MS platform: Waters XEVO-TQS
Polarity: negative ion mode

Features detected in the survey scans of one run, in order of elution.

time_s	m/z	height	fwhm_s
104	176.922	1.0e6	16
106	172.890	1.4e6	24
106	174.746	1.3e6	16
106	258.017	9.4e5	33
106	61.649	9.2e5	31
106	176.730	8.6e5	12
106	172.250	8.3e5	12
106	148.760	8.0e5	12
106	218.717	7.8e5	16
108	175.066	1.3e6	22
108	377.002	1.1e6	31
108	136.535	1.0e6	24
108	217.821	9.8e5	73
108	254.880	9.8e5	43
108	212.509	9.4e5	18
108	202.460	5.8e5	10
110	254.624	1.1e6	24
110	61.841	1.1e6	12
110	282.659	9.9e5	24
110	60.241	8.9e5	14
110	202.524	8.1e5	27
110	201.500	7.3e5	37
110	254.560	6.1e5	12
112	144.280	1.3e6	22
112	154.904	1.0e6	22
112	232.927	1.0e6	20
112	174.362	9.3e5	16
112	259.553	9.1e5	20
112	173.338	7.5e5	20
112	144.216	7.1e5	27
114	163.097	1.2e6	45
114	176.986	1.0e6	24
114	172.954	9.8e5	33
114	136.471	7.4e5	14
114	217.693	7.0e5	16
116	201.436	1.1e6	33
116	172.762	1.1e6	51
116	79.186	1.0e6	16
116	94.932	9.7e5	20
116	174.682	9.6e5	20
116	208.605	9.1e5	10
116	176.858	8.7e5	22
116	165.017	7.8e5	20
118	61.457	1.2e6	22
118	376.618	9.5e5	18
118	92.371	7.6e5	12
118	158.553	6.4e5	18
120	194.908	1.2e6	53
120	194.716	9.3e5	22
120	218.013	8.4e5	16
122	136.407	1.4e6	18
122	177.050	8.5e5	20
122	174.874	8.0e5	24
122	93.139	6.5e5	18
124	345.704	1.1e6	24
124	254.816	1.0e6	27
124	164.889	9.8e5	24
124	92.947	8.0e5	20
126	345.768	1.3e6	16
126	132.311	1.1e6	35
126	345.640	1.1e6	18
126	194.652	1.1e6	29
126	218.525	1.1e6	20
126	60.113	9.5e5	49
126	157.017	9.0e5	24
126	92.499	6.7e5	8
126	214.877	5.7e5	22
128	200.028	1.1e6	18
128	164.441	8.5e5	12
128	232.799	6.7e5	24
131	217.373	1.4e6	37
131	170.010	1.0e6	22
131	95.060	7.3e5	10
133	79.122	1.4e6	14
133	217.565	9.2e5	22
133	176.538	8.6e5	18
133	172.314	7.7e5	14
135	345.896	1.4e6	20
135	170.138	1.2e6	35
135	176.794	1.0e6	18
135	202.844	1.0e6	16
135	346.280	1.0e6	16
135	176.602	5.8e5	16
135	162.137	4.9e5	22
137	283.363	1.2e6	18
137	170.394	1.2e6	24
137	167.897	1.0e6	10
137	176.858	9.7e5	27
137	59.921	9.6e5	16
137	156.697	9.1e5	14
137	132.247	8.4e5	16
137	217.949	8.2e5	16
137	94.420	5.4e5	8
137	232.927	5.0e5	14
139	171.034	9.7e5	16
139	97.236	7.8e5	29
139	376.490	7.5e5	14
141	134.295	1.4e6	22
141	145.048	1.1e6	41
141	282.851	9.4e5	55
141	170.266	9.0e5	33
141	172.378	6.9e5	22
141	92.627	5.9e5	20
143	198.108	1.3e6	112
143	257.185	1.1e6	18
143	259.425	1.1e6	24
143	200.028	1.0e6	12
143	196.124	8.0e5	22
145	94.804	1.3e6	20
145	218.782	1.0e6	37
145	61.457	9.0e5	10
147	160.153	1.2e6	31
147	171.162	1.2e6	84
147	61.649	9.5e5	16
147	199.132	9.0e5	16
147	59.665	7.6e5	16
149	156.633	1.3e6	14
149	62.097	1.3e6	35
149	376.746	1.3e6	20
149	97.172	1.2e6	6
149	174.618	8.9e5	27
149	61.585	8.8e5	12
151	137.047	1.3e6	18
151	282.723	1.2e6	18
151	171.226	1.1e6	75
151	136.407	9.7e5	18
151	202.716	8.6e5	20
153	171.418	1.4e6	16
153	201.948	1.3e6	16
153	254.944	1.2e6	35
153	176.986	1.1e6	22
153	93.075	9.8e5	22
153	176.666	9.2e5	47
153	148.952	8.4e5	14
153	176.922	7.6e5	14
155	172.698	9.4e5	49
155	130.966	9.4e5	16
155	157.017	8.7e5	24
155	130.838	7.7e5	18
155	172.250	7.5e5	12
157	283.107	1.3e6	35
157	172.570	1.3e6	22
157	164.313	1.2e6	24
157	171.354	1.1e6	35
157	156.761	9.0e5	33
157	156.825	8.8e5	37
157	141.335	8.3e5	18
157	92.499	6.5e5	18
159	194.396	9.1e5	14
161	146.456	1.4e6	14
161	176.730	1.3e6	29
161	212.509	1.2e6	16
161	132.311	1.1e6	22
161	128.342	8.3e5	27
161	140.311	8.2e5	12
161	174.746	7.0e5	14
161	94.356	4.2e5	14
163	60.177	1.1e6	22
163	156.633	1.0e6	12
163	59.857	9.4e5	24
163	92.371	8.5e5	16
163	217.949	8.2e5	14
163	59.345	6.3e5	16
163	240.671	6.3e5	24
165	154.712	1.2e6	49
165	193.179	9.9e5	45
167	170.650	1.4e6	27
167	97.236	1.3e6	31
167	219.230	1.3e6	37
167	170.202	1.0e6	49
167	172.954	1.0e6	29
167	133.143	9.8e5	63
167	283.299	8.4e5	16
167	78.290	7.5e5	16
167	62.161	7.1e5	14
167	176.602	6.8e5	14
169	282.979	1.3e6	47
169	219.358	1.1e6	18
169	258.017	1.1e6	20
169	154.840	7.8e5	18
169	201.884	7.6e5	41
169	218.654	7.4e5	24
169	217.757	7.0e5	33
169	157.209	6.5e5	20
169	147.096	5.9e5	14
171	133.079	1.4e6	14
171	136.727	1.4e6	59
171	257.953	1.4e6	31
171	61.969	1.3e6	41
171	94.996	1.2e6	24
171	218.846	7.5e5	22
171	154.392	6.9e5	14
173	130.902	1.3e6	37
173	259.425	1.2e6	22
173	200.028	1.2e6	12
173	161.113	1.2e6	33
173	144.280	1.2e6	20
173	376.682	1.1e6	24
173	61.905	1.1e6	57
173	168.025	1.1e6	22
